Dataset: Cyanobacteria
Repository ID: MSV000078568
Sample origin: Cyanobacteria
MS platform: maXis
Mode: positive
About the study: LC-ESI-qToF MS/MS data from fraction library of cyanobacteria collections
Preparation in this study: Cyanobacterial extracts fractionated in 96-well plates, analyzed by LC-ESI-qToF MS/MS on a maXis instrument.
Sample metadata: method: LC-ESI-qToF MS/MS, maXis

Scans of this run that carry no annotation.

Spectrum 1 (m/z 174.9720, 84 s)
97.9548[0.05]; 97.9936[0.44]; 98.9931[0.04]; 101.0124[0.04]; 106.9992[0.88]; 107.9951[0.07]; 115.9651[0.04]; 116.0046[1.00]; 116.0573[0.04]; 116.9806[0.04]; 117.0025[0.07]; 125.0113[0.11]; 132.0065[0.04]; 133.9759[0.04]; 136.9997[0.36]; 138.0005[0.04]; 138.9521[0.07]; 140.9527[0.04]; 146.0060[0.45]; 147.0071[0.04]; 152.9562[0.04]; 153.0695[0.04]; 154.9566[0.04]; 156.1067[0.05]; 156.9612[0.34]; 158.0031[0.05]; 158.9641[0.09]; 174.9718[0.28]

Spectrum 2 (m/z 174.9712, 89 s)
97.9934[0.34]; 98.9880[0.06]; 99.9877[0.06]; 106.9647[0.06]; 106.9989[0.78]; 107.9987[0.05]; 116.0043[1.00]; 116.9762[0.05]; 117.0023[0.05]; 118.0057[0.05]; 125.0088[0.25]; 132.0079[0.05]; 134.9745[0.06]; 137.0007[0.46]; 137.0689[0.06]; 137.9978[0.09]; 138.9488[0.09]; 140.9598[0.10]; 141.9871[0.06]; 142.9873[0.05]; 146.0064[0.75]; 147.0066[0.13]; 147.9999[0.07]; 153.9941[0.05]; 156.9612[0.34]; 158.0047[0.11]; 164.0678[0.08]; 174.9724[0.25]

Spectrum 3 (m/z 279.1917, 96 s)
104.9999[0.08]; 109.0998[0.11]; 121.9694[0.08]; 129.1297[0.10]; 148.0317[0.11]; 162.9738[0.07]; 163.1136[0.08]; 164.9719[0.09]; 166.9668[0.07]; 167.0003[0.09]; 171.9673[0.10]; 183.9212[0.07]; 188.0033[0.11]; 194.9100[0.10]; 200.0874[0.08]; 203.1452[0.08]; 213.9196[0.08]; 236.9010[0.08]; 236.9435[0.08]; 241.9451[0.09]; 249.0677[0.08]; 249.1745[0.09]; 262.8978[0.12]; 263.2397[0.05]; 272.9136[0.08]; 277.1485[0.08]; 277.1765[0.07]; 279.1946[1.00]

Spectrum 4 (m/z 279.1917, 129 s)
98.0281[0.07]; 107.9467[0.11]; 135.1185[0.10]; 147.1150[0.08]; 177.1710[0.10]; 183.0096[0.07]; 184.9371[0.08]; 188.9757[0.07]; 198.9605[0.11]; 199.0606[0.07]; 212.9171[0.08]; 218.0169[0.11]; 218.2168[0.12]; 218.9643[0.11]; 222.9048[0.07]; 239.0585[0.08]; 245.9016[0.09]; 247.1547[0.11]; 260.9920[0.07]; 263.8940[0.08]; 277.1385[0.08]; 279.1927[1.00]

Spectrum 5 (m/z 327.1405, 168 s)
100.0724[0.06]; 126.0518[0.06]; 135.0400[0.08]; 140.0608[0.06]; 154.9020[0.06]; 161.0305[0.07]; 172.1237[0.06]; 181.0495[0.06]; 181.0831[0.09]; 194.0735[0.06]; 205.0643[0.07]; 210.0420[0.06]; 212.0921[0.07]; 215.0824[0.06]; 223.0447[0.07]; 223.1458[0.06]; 238.0627[0.08]; 240.9118[0.06]; 247.0464[0.07]; 247.1282[0.10]; 253.1271[0.06]; 255.8124[0.08]; 263.8909[0.07]; 267.0853[0.06]; 267.2731[0.12]; 294.2764[0.09]; 307.1502[0.07]; 327.1402[1.00]

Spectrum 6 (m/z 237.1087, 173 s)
47.9716[0.29]; 89.9357[0.32]; 122.1021[0.28]; 130.0419[0.53]; 131.9081[0.31]; 140.0301[0.30]; 140.9652[0.32]; 141.0376[0.29]; 154.0430[0.28]; 164.1039[0.59]; 170.9503[0.28]; 175.0096[0.27]; 175.0838[0.30]; 179.0490[0.30]; 182.0376[0.89]; 193.0855[0.37]; 195.1014[0.31]; 203.0370[0.28]; 204.9530[0.28]; 205.0534[0.28]; 208.0993[0.30]; 213.0641[0.28]; 218.0141[1.00]; 218.0699[0.29]; 218.9761[0.34]; 219.0105[0.34]; 220.0101[0.35]; 235.1858[0.31]

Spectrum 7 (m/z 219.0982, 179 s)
103.0528[0.06]; 122.0922[0.04]; 126.9672[0.03]; 129.0298[0.03]; 134.9567[0.03]; 141.0682[0.03]; 143.0348[0.04]; 143.9885[0.04]; 144.1008[0.03]; 157.1043[0.04]; 169.9344[0.03]; 170.9649[0.03]; 171.0806[0.04]; 178.9437[0.05]; 181.0171[0.03]; 183.0445[0.04]; 186.0701[0.04]; 189.0488[0.04]; 189.1315[0.03]; 191.0689[0.04]; 194.0878[0.04]; 197.0857[0.05]; 200.1600[0.04]; 201.0677[0.04]; 209.0822[0.03]; 210.0475[0.04]; 217.1017[0.06]; 219.0986[1.00]

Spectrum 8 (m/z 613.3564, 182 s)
121.0631[0.12]; 147.0412[0.12]; 149.0843[0.14]; 161.0598[0.41]; 164.1067[0.93]; 165.1136[0.16]; 178.1238[0.26]; 184.1126[0.09]; 207.0613[0.11]; 218.1547[0.09]; 224.1220[0.10]; 250.1364[0.09]; 260.1211[0.12]; 265.1404[0.10]; 274.1460[0.16]; 305.1407[0.09]; 313.1650[0.10]; 328.1607[0.10]; 352.2739[0.10]; 370.1679[0.21]; 483.2479[1.00]; 484.2526[0.28]; 485.2579[0.11]; 574.1415[0.11]; 596.3314[0.87]; 597.3322[0.28]; 598.3354[0.12]; 613.3572[0.23]

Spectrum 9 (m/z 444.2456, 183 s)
135.0447[0.09]; 161.1291[0.09]; 174.0852[0.09]; 176.8376[0.09]; 177.1262[0.08]; 205.1071[0.11]; 214.0912[0.11]; 215.0300[0.09]; 221.1317[0.08]; 231.1035[0.08]; 255.0587[0.08]; 257.0524[0.08]; 258.1417[0.08]; 266.1805[0.27]; 273.1863[0.10]; 282.2109[0.08]; 287.0260[0.10]; 345.1494[0.09]; 363.1796[0.09]; 365.1356[0.08]; 365.2166[0.08]; 369.9511[0.09]; 384.0951[0.08]; 412.2572[0.09]; 430.3045[0.10]; 432.1768[0.08]; 441.2315[0.12]; 444.2461[1.00]

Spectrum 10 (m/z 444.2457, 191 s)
97.0256[0.03]; 113.0958[0.03]; 121.0608[0.04]; 124.0419[0.03]; 137.0596[0.02]; 137.0852[0.03]; 161.0783[0.03]; 195.0791[0.03]; 196.1341[0.03]; 217.1215[0.02]; 266.1804[0.15]; 267.1838[0.08]; 289.1877[0.03]; 309.0329[0.03]; 314.1441[0.03]; 321.1755[0.03]; 328.1832[0.03]; 346.1294[0.03]; 358.1744[0.03]; 364.8727[0.02]; 426.2795[0.03]; 435.7003[0.03]; 441.2191[0.05]; 441.2810[0.03]; 441.6908[0.03]; 441.7390[0.03]; 442.2441[0.06]; 444.2462[1.00]

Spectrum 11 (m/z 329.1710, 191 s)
54.9716[0.10]; 92.0754[0.10]; 120.0490[0.08]; 131.9835[0.08]; 142.0890[0.09]; 146.0932[0.10]; 161.0661[0.08]; 180.0598[0.09]; 182.0658[0.09]; 185.0102[0.09]; 194.0463[0.09]; 204.0509[0.08]; 217.1567[0.09]; 219.1645[0.11]; 240.8745[0.10]; 246.9420[0.10]; 267.0883[0.12]; 273.1497[0.11]; 290.2175[0.10]; 291.1989[0.09]; 294.1060[0.10]; 294.9224[0.09]; 295.0714[0.08]; 295.3087[0.11]; 313.1805[0.15]; 327.1550[0.20]; 327.1883[0.12]; 329.1708[1.00]

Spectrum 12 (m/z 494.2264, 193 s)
130.0789[0.02]; 164.0654[0.02]; 170.1215[0.03]; 182.9990[0.03]; 209.0883[0.03]; 215.1291[0.03]; 218.1170[0.04]; 221.2026[0.02]; 248.1604[0.02]; 286.1329[0.02]; 316.0458[0.03]; 349.0761[0.02]; 361.1151[0.03]; 364.1966[0.02]; 374.2470[0.03]; 400.0871[0.02]; 406.4621[0.03]; 416.4339[0.02]; 434.1359[0.02]; 439.1850[0.02]; 442.6916[0.02]; 448.1607[0.03]; 458.2578[0.03]; 469.2990[0.02]; 490.2720[0.02]; 491.7671[0.03]; 492.2806[0.03]; 494.2290[1.00]

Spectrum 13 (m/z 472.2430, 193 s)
136.0805[0.12]; 137.0591[0.26]; 154.0486[0.13]; 155.0226[0.21]; 165.0535[0.15]; 183.0219[0.15]; 187.1487[0.15]; 204.0338[0.11]; 208.1454[0.13]; 218.0562[0.30]; 219.0596[0.16]; 220.0551[0.12]; 221.0812[0.12]; 222.1924[0.12]; 228.0995[0.11]; 244.1384[0.11]; 283.2214[0.12]; 422.2075[0.38]; 423.1462[0.12]; 423.2098[0.12]; 424.2047[0.39]; 440.2203[1.00]; 441.2215[0.45]; 442.2182[0.12]; 443.2258[0.11]; 456.2314[0.12]; 470.2839[0.19]; 472.2476[0.39]

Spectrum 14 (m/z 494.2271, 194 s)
197.1418[0.01]; 260.0605[0.01]; 417.7408[0.01]; 434.1833[0.01]; 458.2550[0.01]; 474.2878[0.01]; 491.2346[0.01]; 491.3547[0.01]; 492.2171[0.01]; 492.2843[0.01]; 494.2293[1.00]

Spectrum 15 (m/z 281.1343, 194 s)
77.0649[0.04]; 93.0675[0.03]; 121.0302[0.03]; 134.0451[0.04]; 150.1042[0.03]; 152.0319[0.03]; 154.0732[0.03]; 157.0964[0.04]; 161.0936[0.03]; 162.9684[0.03]; 174.1323[0.03]; 195.0848[0.03]; 196.0952[0.06]; 205.1649[0.04]; 206.1087[0.03]; 213.1659[0.04]; 215.1523[0.04]; 219.1322[0.03]; 223.0911[0.05]; 231.0367[0.03]; 240.0351[0.03]; 240.0906[0.04]; 263.1264[0.05]; 269.1221[0.03]; 270.1417[0.04]; 279.1196[0.05]; 279.1902[0.18]; 281.1363[1.00]

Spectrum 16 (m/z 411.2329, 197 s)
95.0849[0.08]; 121.0654[0.10]; 121.1016[0.08]; 135.0586[0.08]; 136.0527[0.08]; 144.0701[0.08]; 200.1266[0.08]; 219.1296[0.09]; 223.1345[0.08]; 235.1086[0.09]; 262.1550[0.18]; 306.1527[0.08]; 314.1277[0.08]; 331.1471[0.08]; 336.1906[0.08]; 351.2254[0.09]; 355.9598[0.08]; 365.2017[0.17]; 367.2016[0.08]; 367.2343[0.08]; 375.1296[0.08]; 377.7362[0.09]; 393.2184[0.09]; 408.2053[0.13]; 409.2261[0.25]; 409.2608[0.24]; 409.3172[0.08]; 411.2347[1.00]

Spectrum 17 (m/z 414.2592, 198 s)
137.0597[0.07]; 157.0982[0.07]; 167.1107[0.12]; 173.0965[0.07]; 200.0646[0.07]; 211.0760[0.07]; 224.0148[0.07]; 241.9138[0.07]; 242.9395[0.07]; 252.1331[0.08]; 257.1277[0.07]; 266.1494[0.07]; 295.1310[0.08]; 296.1219[0.07]; 307.2096[0.07]; 330.0323[0.07]; 334.3018[0.07]; 340.1534[0.08]; 368.2264[0.08]; 376.1709[0.07]; 380.2196[0.07]; 384.9770[0.07]; 386.1885[0.07]; 411.2354[0.20]; 412.2363[0.19]; 412.3235[0.07]; 412.7244[0.07]; 414.2600[1.00]

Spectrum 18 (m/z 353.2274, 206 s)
93.0694[0.07]; 119.0848[0.07]; 124.0797[0.10]; 149.0624[0.07]; 156.1405[0.08]; 181.1233[0.11]; 183.1147[0.07]; 185.1078[0.08]; 195.1321[0.09]; 197.1222[0.09]; 201.1301[0.07]; 221.1522[0.07]; 230.9339[0.08]; 235.1786[0.08]; 252.2310[0.07]; 257.1894[0.08]; 273.1938[0.07]; 281.1784[0.12]; 283.1208[0.09]; 284.1164[0.08]; 294.1233[0.09]; 297.1176[0.09]; 301.1083[0.09]; 313.1787[0.07]; 351.1206[0.13]; 351.1720[0.08]; 351.2108[0.26]; 353.2270[1.00]

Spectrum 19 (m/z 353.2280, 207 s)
100.0505[0.09]; 128.0664[0.09]; 136.1222[0.08]; 137.1025[0.10]; 143.0849[0.07]; 149.0940[0.08]; 157.1344[0.09]; 158.9886[0.07]; 159.1041[0.08]; 161.0961[0.09]; 163.1133[0.07]; 198.1071[0.08]; 208.0534[0.07]; 214.1696[0.08]; 235.0656[0.08]; 268.1238[0.08]; 269.1776[0.09]; 272.2099[0.08]; 277.1413[0.16]; 281.1484[0.08]; 294.8644[0.10]; 296.0828[0.07]; 308.2114[0.09]; 344.2179[0.08]; 350.2692[0.13]; 351.2188[0.26]; 351.2649[0.09]; 353.2288[1.00]

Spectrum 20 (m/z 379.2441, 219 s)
107.0841[0.02]; 145.0846[0.01]; 149.1353[0.01]; 155.0854[0.01]; 171.0391[0.01]; 175.1608[0.01]; 191.1517[0.01]; 195.1210[0.02]; 197.0412[0.01]; 199.0720[0.01]; 199.1168[0.01]; 220.0594[0.02]; 235.1359[0.01]; 246.0079[0.01]; 247.1330[0.01]; 263.0994[0.01]; 285.1103[0.01]; 286.1262[0.01]; 299.1969[0.02]; 309.1671[0.02]; 332.2415[0.01]; 335.1870[0.01]; 337.2047[0.02]; 359.2069[0.02]; 360.1732[0.01]; 376.7368[0.01]; 377.2290[0.25]; 379.2452[1.00]

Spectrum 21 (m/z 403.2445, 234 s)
99.0415[0.06]; 105.0710[0.06]; 164.9254[0.07]; 167.0949[0.05]; 184.1232[0.05]; 201.1411[0.05]; 219.0318[0.06]; 241.1926[0.05]; 258.0963[0.06]; 264.1007[0.06]; 289.1265[0.05]; 290.2037[0.05]; 299.2859[0.05]; 318.9747[0.06]; 326.1597[0.05]; 326.9118[0.05]; 327.1616[0.06]; 333.1740[0.05]; 354.8670[0.07]; 362.8753[0.05]; 366.2043[0.05]; 374.6816[0.07]; 374.7548[0.07]; 378.1841[0.06]; 394.2516[0.05]; 401.1502[0.06]; 401.2300[0.09]; 403.2445[1.00]

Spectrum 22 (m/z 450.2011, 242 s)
137.0316[0.05]; 150.0261[0.05]; 167.0332[0.05]; 195.1402[0.05]; 197.1304[0.05]; 212.1354[0.05]; 223.1663[0.05]; 250.1550[0.07]; 255.9681[0.06]; 263.1249[0.05]; 277.1808[0.05]; 297.1070[0.06]; 302.3307[0.05]; 308.0679[0.07]; 312.7352[0.06]; 327.1851[0.06]; 337.1787[0.05]; 339.0416[0.06]; 381.2594[0.24]; 382.2671[0.06]; 389.3509[0.06]; 392.8344[0.05]; 400.1543[0.06]; 420.2723[0.07]; 429.3505[0.07]; 431.3282[0.05]; 448.3430[0.11]; 450.2024[1.00]

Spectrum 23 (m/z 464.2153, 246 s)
105.0711[0.04]; 121.0992[0.06]; 161.0279[0.03]; 165.0904[0.04]; 166.0316[0.04]; 166.0932[0.03]; 217.1128[0.04]; 219.0939[0.03]; 246.1900[0.06]; 265.8960[0.04]; 273.1103[0.04]; 297.1793[0.04]; 304.1506[0.04]; 323.2371[0.04]; 333.1453[0.04]; 334.9496[0.04]; 346.1037[0.04]; 349.0350[0.04]; 356.1809[0.04]; 382.1857[0.04]; 402.3126[0.06]; 420.8563[0.04]; 444.3134[0.06]; 445.3087[0.04]; 449.2061[0.06]; 462.2422[0.05]; 462.3310[0.49]; 464.2180[1.00]

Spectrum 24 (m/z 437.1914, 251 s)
149.0040[0.05]; 199.0999[0.05]; 226.1795[0.05]; 244.1413[0.06]; 252.1359[0.05]; 252.1612[0.05]; 264.0750[0.06]; 269.9780[0.05]; 285.1504[0.06]; 310.2307[0.05]; 324.8922[0.05]; 324.9245[0.05]; 331.7951[0.05]; 337.1313[0.09]; 349.1749[0.05]; 350.1565[0.05]; 352.2064[0.05]; 367.1715[0.08]; 368.1797[0.06]; 379.0751[0.05]; 379.2301[0.05]; 382.2010[0.06]; 387.0569[0.05]; 395.1218[0.07]; 396.8879[0.05]; 434.2197[0.07]; 434.3241[0.05]; 437.1935[1.00]

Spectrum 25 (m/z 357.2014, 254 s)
109.1037[0.04]; 113.0683[0.05]; 137.0945[0.05]; 139.0779[0.05]; 197.1501[0.04]; 201.9211[0.05]; 203.1079[0.05]; 207.1414[0.05]; 213.9599[0.05]; 218.1345[0.04]; 232.1118[0.04]; 239.1970[0.08]; 240.9158[0.05]; 243.1720[0.05]; 245.1051[0.05]; 247.0574[0.05]; 271.1305[0.05]; 273.1596[0.05]; 279.1909[0.20]; 291.1915[0.06]; 297.1826[0.05]; 299.1244[0.05]; 303.1282[0.05]; 309.8628[0.06]; 327.0016[0.05]; 327.1385[0.05]; 355.1883[0.31]; 357.2038[1.00]

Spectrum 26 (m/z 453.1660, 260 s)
135.0814[0.03]; 159.1290[0.05]; 169.0223[0.04]; 187.0923[0.04]; 201.0508[0.03]; 212.1353[0.03]; 267.1206[0.07]; 273.1824[0.03]; 313.1107[0.03]; 329.0561[0.04]; 344.6976[0.05]; 350.8702[0.04]; 351.0119[0.03]; 357.2037[0.05]; 373.1674[0.06]; 374.1733[0.03]; 374.2118[0.04]; 379.6719[0.04]; 381.9829[0.03]; 386.9588[0.03]; 410.0546[0.03]; 417.3192[0.03]; 423.2560[0.03]; 434.2679[0.03]; 436.2469[0.03]; 450.2059[0.07]; 451.2985[0.05]; 453.1681[1.00]

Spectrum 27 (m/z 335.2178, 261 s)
131.0873[0.03]; 133.0442[0.03]; 137.1340[0.03]; 139.1763[0.03]; 148.9456[0.02]; 157.0993[0.03]; 164.0957[0.03]; 175.1052[0.04]; 179.1127[0.02]; 181.1027[0.03]; 182.1569[0.03]; 191.1156[0.03]; 197.0251[0.03]; 219.1349[0.03]; 221.0860[0.03]; 241.1925[0.03]; 278.0960[0.02]; 294.9324[0.02]; 295.2059[0.03]; 299.1985[0.06]; 300.2025[0.03]; 304.9838[0.03]; 313.6825[0.02]; 315.1931[0.03]; 317.2087[0.06]; 333.1631[0.06]; 333.2032[0.45]; 335.2183[1.00]

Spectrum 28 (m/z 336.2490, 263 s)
100.0803[0.02]; 113.8888[0.02]; 119.0871[0.02]; 123.0773[0.02]; 131.0818[0.02]; 133.1017[0.02]; 135.1162[0.02]; 155.0877[0.02]; 161.1006[0.02]; 188.1552[0.02]; 219.7897[0.02]; 220.1262[0.02]; 237.1083[0.02]; 259.0919[0.02]; 260.9020[0.02]; 270.0402[0.02]; 276.9092[0.02]; 279.1926[0.02]; 288.1225[0.02]; 300.1906[0.02]; 300.9136[0.02]; 301.2244[0.02]; 307.9352[0.02]; 315.9111[0.02]; 317.2162[0.02]; 334.2093[0.07]; 334.2691[0.05]; 336.2512[1.00]

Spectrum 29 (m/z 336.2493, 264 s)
93.0713[0.03]; 107.0491[0.02]; 115.0153[0.02]; 119.0828[0.03]; 123.1150[0.02]; 140.9148[0.02]; 163.1057[0.02]; 197.1698[0.03]; 203.1789[0.03]; 246.1859[0.03]; 252.1552[0.03]; 257.1224[0.03]; 265.9772[0.02]; 276.9228[0.03]; 277.9637[0.02]; 281.1828[0.04]; 285.9276[0.03]; 294.1268[0.02]; 297.0834[0.03]; 299.1995[0.04]; 317.2144[0.07]; 318.2101[0.04]; 319.9357[0.03]; 333.1989[0.02]; 334.0397[0.02]; 334.2031[0.05]; 334.2713[0.04]; 336.2509[1.00]

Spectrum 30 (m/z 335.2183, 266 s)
105.0670[0.01]; 140.0349[0.01]; 143.8812[0.01]; 147.1136[0.01]; 152.1154[0.01]; 163.1081[0.01]; 173.0911[0.01]; 177.0958[0.02]; 187.0136[0.01]; 187.1486[0.02]; 188.1176[0.02]; 188.1503[0.01]; 190.2117[0.02]; 217.1245[0.01]; 235.1304[0.02]; 242.0560[0.02]; 243.1721[0.01]; 252.8730[0.01]; 253.0756[0.01]; 256.1212[0.01]; 257.1159[0.01]; 258.2789[0.02]; 268.1498[0.02]; 299.1985[0.03]; 300.2005[0.02]; 304.7097[0.01]; 333.2036[0.18]; 335.2190[1.00]

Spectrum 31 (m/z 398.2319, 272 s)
105.0654[0.02]; 128.9572[0.02]; 132.0791[0.02]; 155.1145[0.02]; 159.0919[0.02]; 172.0812[0.02]; 179.1070[0.02]; 193.1125[0.02]; 195.1063[0.02]; 211.1214[0.02]; 252.1225[0.02]; 253.1317[0.02]; 258.0829[0.02]; 262.0050[0.02]; 269.1498[0.02]; 283.2403[0.02]; 293.8526[0.02]; 310.1035[0.02]; 317.2026[0.02]; 319.8988[0.02]; 322.1464[0.02]; 344.7929[0.02]; 354.0043[0.02]; 356.6756[0.03]; 365.2575[0.16]; 367.2738[0.02]; 395.2630[0.02]; 398.2325[1.00]

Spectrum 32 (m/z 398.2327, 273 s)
133.1015[0.02]; 142.0627[0.02]; 159.0917[0.03]; 177.0459[0.02]; 185.1209[0.02]; 229.0197[0.02]; 230.0963[0.02]; 233.0767[0.02]; 245.1184[0.02]; 247.0980[0.02]; 250.0823[0.02]; 253.9434[0.02]; 273.0045[0.02]; 274.1798[0.03]; 295.2296[0.02]; 301.1410[0.02]; 326.1107[0.02]; 332.9267[0.02]; 340.0607[0.02]; 352.6804[0.02]; 357.1838[0.02]; 365.2556[0.06]; 366.1811[0.02]; 370.1490[0.02]; 385.8746[0.02]; 389.1619[0.02]; 396.2149[0.03]; 398.2336[1.00]

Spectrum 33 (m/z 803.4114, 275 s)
216.1694[0.12]; 225.1450[0.10]; 247.0358[0.11]; 264.1171[0.11]; 278.2100[0.28]; 283.2077[0.10]; 369.2120[0.10]; 383.1823[0.11]; 507.3002[0.09]; 565.3239[0.10]; 567.2811[0.44]; 568.2920[0.15]; 571.2833[0.18]; 573.1925[0.10]; 599.2570[0.09]; 621.3630[0.11]; 625.7266[0.09]; 627.7995[0.11]; 661.7387[0.11]; 683.3829[0.21]; 684.3646[0.16]; 703.7073[0.09]; 712.2548[0.12]; 716.7557[0.09]; 719.8817[0.10]; 773.2552[0.10]; 799.2841[0.10]; 803.4111[1.00]

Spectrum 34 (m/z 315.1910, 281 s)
109.0996[0.09]; 117.0736[0.09]; 150.1370[0.19]; 159.1147[0.09]; 161.1027[0.09]; 162.9734[0.09]; 176.0152[0.08]; 185.0915[0.10]; 208.8839[0.09]; 213.0380[0.08]; 231.9090[0.08]; 232.9647[0.10]; 234.1206[0.09]; 244.0574[0.08]; 251.0154[0.09]; 259.0610[0.13]; 259.9417[0.11]; 260.9149[0.08]; 266.9876[0.10]; 273.0610[0.09]; 276.9458[0.09]; 297.1841[0.14]; 299.1996[0.16]; 301.9089[0.09]; 304.0499[0.09]; 306.1950[0.09]; 313.2072[0.17]; 315.1920[1.00]

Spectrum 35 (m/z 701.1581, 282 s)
116.9916[0.09]; 181.1242[0.08]; 302.0850[0.08]; 359.0842[0.12]; 364.2151[0.10]; 414.2713[0.08]; 427.1757[0.10]; 511.3359[0.08]; 517.4457[0.09]; 531.1219[0.09]; 555.3824[0.10]; 563.1425[0.10]; 566.8105[0.08]; 574.1457[0.09]; 574.9710[0.08]; 607.1436[0.45]; 608.1364[0.22]; 609.1381[0.21]; 617.6472[0.09]; 624.5370[0.07]; 625.1390[0.09]; 643.1427[0.15]; 645.1292[0.10]; 647.1002[0.07]; 649.7611[0.08]; 653.2868[0.07]; 665.1698[0.09]; 701.1559[1.00]

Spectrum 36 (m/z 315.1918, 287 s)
132.9778[0.06]; 133.1087[0.06]; 137.0829[0.06]; 140.9171[0.06]; 147.1174[0.08]; 219.1116[0.07]; 229.1647[0.06]; 235.1371[0.06]; 237.9550[0.07]; 239.1478[0.11]; 246.1420[0.07]; 252.1487[0.06]; 274.8993[0.07]; 276.0720[0.06]; 276.1447[0.06]; 277.9071[0.06]; 281.7459[0.07]; 294.1428[0.07]; 294.1709[0.07]; 294.9190[0.07]; 296.1474[0.07]; 297.1813[0.26]; 298.1855[0.08]; 299.1993[0.11]; 300.1959[0.06]; 304.6749[0.07]; 313.2071[0.18]; 315.1929[1.00]

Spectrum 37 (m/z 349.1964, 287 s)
123.9754[0.06]; 145.0989[0.08]; 161.0531[0.07]; 189.0879[0.06]; 195.9335[0.06]; 232.0875[0.09]; 249.1551[0.06]; 259.1753[0.07]; 260.8892[0.06]; 261.1882[0.06]; 271.1296[0.06]; 278.2017[0.06]; 300.2097[0.08]; 303.2244[0.07]; 311.1183[0.08]; 314.1907[0.07]; 317.2025[0.08]; 327.6823[0.09]; 329.8765[0.08]; 347.2196[0.06]; 349.1980[1.00]

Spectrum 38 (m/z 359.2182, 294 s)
75.8830[0.04]; 111.0016[0.04]; 126.0583[0.05]; 140.0724[0.05]; 155.0678[0.04]; 161.1490[0.05]; 172.1365[0.05]; 197.1192[0.04]; 203.1446[0.04]; 216.1371[0.04]; 220.9397[0.05]; 245.0564[0.06]; 255.2114[0.04]; 262.9441[0.05]; 263.1248[0.04]; 271.1303[0.05]; 279.1940[0.14]; 283.2043[0.04]; 284.2200[0.04]; 286.1022[0.06]; 301.2070[0.04]; 310.9110[0.04]; 317.2318[0.04]; 321.1326[0.05]; 338.9191[0.04]; 349.1537[0.04]; 357.2005[0.26]; 359.2203[1.00]

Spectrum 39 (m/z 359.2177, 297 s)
99.0930[0.05]; 113.0597[0.04]; 121.0981[0.05]; 121.1373[0.06]; 165.1321[0.04]; 165.1759[0.04]; 181.1214[0.09]; 236.1436[0.05]; 240.8772[0.04]; 247.9467[0.04]; 277.1375[0.11]; 279.1953[0.08]; 280.2195[0.05]; 282.0593[0.04]; 289.1670[0.04]; 291.1232[0.04]; 302.1159[0.04]; 302.2197[0.04]; 304.8794[0.04]; 304.9385[0.05]; 306.7659[0.04]; 311.1530[0.04]; 313.1932[0.04]; 341.2064[0.05]; 341.7034[0.04]; 345.1914[0.07]; 357.2045[0.21]; 359.2186[1.00]

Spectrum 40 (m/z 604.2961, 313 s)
139.1081[0.04]; 141.1224[0.04]; 161.0576[0.10]; 162.0654[0.05]; 185.0017[0.06]; 249.1860[0.05]; 276.1507[0.04]; 307.1527[0.04]; 364.2487[0.04]; 367.2672[0.07]; 384.1639[0.05]; 398.8924[0.04]; 404.2526[0.04]; 405.2675[0.05]; 421.2432[0.05]; 426.2263[0.10]; 442.2297[0.05]; 446.2947[0.04]; 501.3856[0.06]; 517.8161[0.05]; 534.9211[0.04]; 539.6685[0.05]; 544.4228[0.04]; 544.7758[0.05]; 553.7746[0.06]; 565.1381[0.04]; 601.4002[0.04]; 604.2961[1.00]

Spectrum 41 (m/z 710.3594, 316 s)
189.1259[0.05]; 197.1302[0.07]; 199.0519[0.06]; 207.1153[0.05]; 217.0713[0.05]; 244.1067[0.05]; 301.1929[0.08]; 308.0955[0.06]; 340.1966[0.06]; 423.1832[0.05]; 498.2047[0.19]; 501.0428[0.05]; 551.2899[0.06]; 562.4447[0.08]; 605.7194[0.05]; 610.0230[0.06]; 611.3080[0.05]; 612.2833[0.06]; 623.9744[0.06]; 625.5614[0.05]; 629.0679[0.06]; 630.4045[0.06]; 635.4619[0.05]; 645.2276[0.06]; 651.0040[0.06]; 655.4245[0.05]; 680.2668[0.06]; 710.3662[1.00]

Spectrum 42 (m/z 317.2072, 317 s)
119.0870[0.01]; 121.0980[0.01]; 157.0993[0.01]; 159.1165[0.01]; 162.9733[0.01]; 180.9421[0.01]; 213.1308[0.01]; 215.1405[0.01]; 236.2387[0.01]; 247.1640[0.01]; 258.0837[0.01]; 269.1447[0.01]; 271.0353[0.01]; 277.2106[0.01]; 278.9431[0.01]; 285.1066[0.01]; 287.1772[0.02]; 293.0590[0.02]; 294.0035[0.02]; 299.1962[0.16]; 300.1987[0.05]; 301.2151[0.02]; 302.2165[0.01]; 306.1460[0.01]; 313.1612[0.01]; 315.1608[0.02]; 315.2239[0.03]; 317.2104[1.00]

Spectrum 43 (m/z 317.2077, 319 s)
117.9539[0.01]; 121.1026[0.01]; 147.1125[0.01]; 179.1451[0.01]; 181.1031[0.01]; 187.1501[0.01]; 200.1181[0.01]; 201.1374[0.01]; 205.0814[0.01]; 205.9859[0.01]; 227.0786[0.01]; 236.2971[0.01]; 245.1190[0.01]; 273.1467[0.01]; 273.9268[0.01]; 275.1239[0.01]; 277.2177[0.01]; 279.0666[0.01]; 283.1277[0.01]; 297.2584[0.01]; 299.1982[0.12]; 300.2009[0.02]; 301.2145[0.02]; 311.9898[0.01]; 315.1513[0.01]; 315.1927[0.02]; 315.2169[0.01]; 317.2095[1.00]

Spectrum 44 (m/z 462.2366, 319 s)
107.0491[0.05]; 137.0807[0.05]; 156.0436[0.07]; 157.0622[0.05]; 162.1412[0.05]; 184.0344[0.05]; 195.0348[0.05]; 203.0485[0.04]; 215.0269[0.05]; 221.0550[0.04]; 223.1280[0.04]; 249.0988[0.05]; 249.9036[0.06]; 250.1648[0.05]; 276.1152[0.04]; 285.2415[0.06]; 298.1444[0.04]; 311.1221[0.05]; 330.1805[0.04]; 373.0313[0.04]; 387.4490[0.04]; 391.8493[0.04]; 401.2545[0.04]; 405.2514[0.04]; 419.2657[0.04]; 447.2848[0.05]; 460.2810[0.04]; 462.2404[1.00]

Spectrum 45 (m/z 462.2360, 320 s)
137.0517[0.02]; 202.0401[0.02]; 208.1770[0.01]; 248.1447[0.02]; 255.0967[0.02]; 263.0631[0.01]; 283.1745[0.02]; 296.0585[0.02]; 298.1684[0.02]; 307.9705[0.01]; 320.1815[0.02]; 321.6968[0.01]; 331.0563[0.02]; 361.1378[0.02]; 375.1640[0.02]; 383.3034[0.01]; 398.8658[0.01]; 410.2428[0.01]; 416.0279[0.02]; 418.2840[0.02]; 424.1663[0.01]; 426.2635[0.02]; 436.7484[0.02]; 441.0432[0.02]; 446.2835[0.02]; 456.7124[0.02]; 459.2429[0.02]; 462.2382[1.00]

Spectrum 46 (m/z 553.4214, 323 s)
105.0710[0.10]; 131.0909[0.08]; 143.0944[0.09]; 145.1021[0.13]; 171.1174[0.11]; 202.1757[0.09]; 205.1496[0.10]; 209.1522[0.09]; 213.1599[0.10]; 230.0527[0.11]; 235.1356[0.09]; 235.1753[0.09]; 236.1500[0.10]; 263.1960[0.11]; 287.2076[0.09]; 302.0782[0.11]; 307.2406[0.14]; 343.2640[0.11]; 357.2797[0.09]; 375.2330[0.09]; 416.2791[0.09]; 424.2478[0.09]; 461.3344[0.09]; 483.3681[0.09]; 517.4032[0.11]; 535.4200[0.10]; 536.4211[0.09]; 553.4251[1.00]

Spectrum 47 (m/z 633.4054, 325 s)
128.9621[0.12]; 185.1320[0.09]; 185.1591[0.09]; 218.0932[0.10]; 316.1693[0.10]; 317.2089[0.22]; 318.2181[0.08]; 319.1562[0.09]; 320.2202[0.09]; 321.1826[0.12]; 328.9587[0.10]; 338.1699[0.09]; 339.1885[1.00]; 340.1419[0.09]; 340.1935[0.24]; 341.2032[0.16]; 342.2117[0.09]; 349.1463[0.08]; 359.1996[0.10]; 368.2602[0.09]; 369.1889[0.10]; 383.1977[0.10]; 439.9022[0.08]; 463.1915[0.12]; 469.3976[0.08]; 631.2415[0.08]; 631.4236[0.15]; 633.4021[0.12]

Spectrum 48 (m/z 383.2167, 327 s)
101.0023[0.07]; 131.0613[0.09]; 200.0925[0.07]; 211.1046[0.07]; 268.1530[0.08]; 274.9322[0.08]; 278.1792[0.07]; 279.9913[0.07]; 296.1096[0.08]; 304.2267[0.08]; 308.2357[0.07]; 316.9165[0.07]; 317.0264[0.07]; 328.9299[0.08]; 339.0086[0.08]; 339.1003[0.07]; 339.1901[0.09]; 344.1327[0.07]; 349.1650[0.07]; 354.2114[0.10]; 355.1710[0.07]; 357.2257[0.07]; 363.8772[0.07]; 364.1620[0.07]; 374.7281[0.10]; 380.2463[0.11]; 381.2021[0.10]; 383.2205[1.00]

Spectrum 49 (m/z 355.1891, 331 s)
133.0670[0.04]; 149.0538[0.03]; 209.0715[0.04]; 221.1310[0.04]; 224.0559[0.04]; 243.0878[0.03]; 247.0855[0.03]; 250.1736[0.03]; 261.1749[0.05]; 270.9170[0.03]; 277.1639[0.04]; 279.1938[0.04]; 282.2736[0.04]; 311.0792[0.04]; 312.1262[0.03]; 318.0190[0.03]; 324.2070[0.03]; 325.1789[0.16]; 325.6779[0.03]; 326.1819[0.10]; 331.1837[0.05]; 335.8931[0.03]; 336.6888[0.03]; 337.2728[0.04]; 339.1401[0.03]; 342.0382[0.03]; 353.2301[0.03]; 355.1899[1.00]

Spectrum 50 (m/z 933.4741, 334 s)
299.0695[0.02]; 464.3275[0.02]; 478.2331[1.00]; 479.2379[0.31]; 480.2300[0.31]; 481.2317[0.13]; 482.2498[0.03]; 814.6797[0.02]

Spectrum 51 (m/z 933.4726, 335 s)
478.2333[1.00]; 479.2361[0.25]; 480.2297[0.39]; 481.2334[0.06]; 482.2336[0.02]
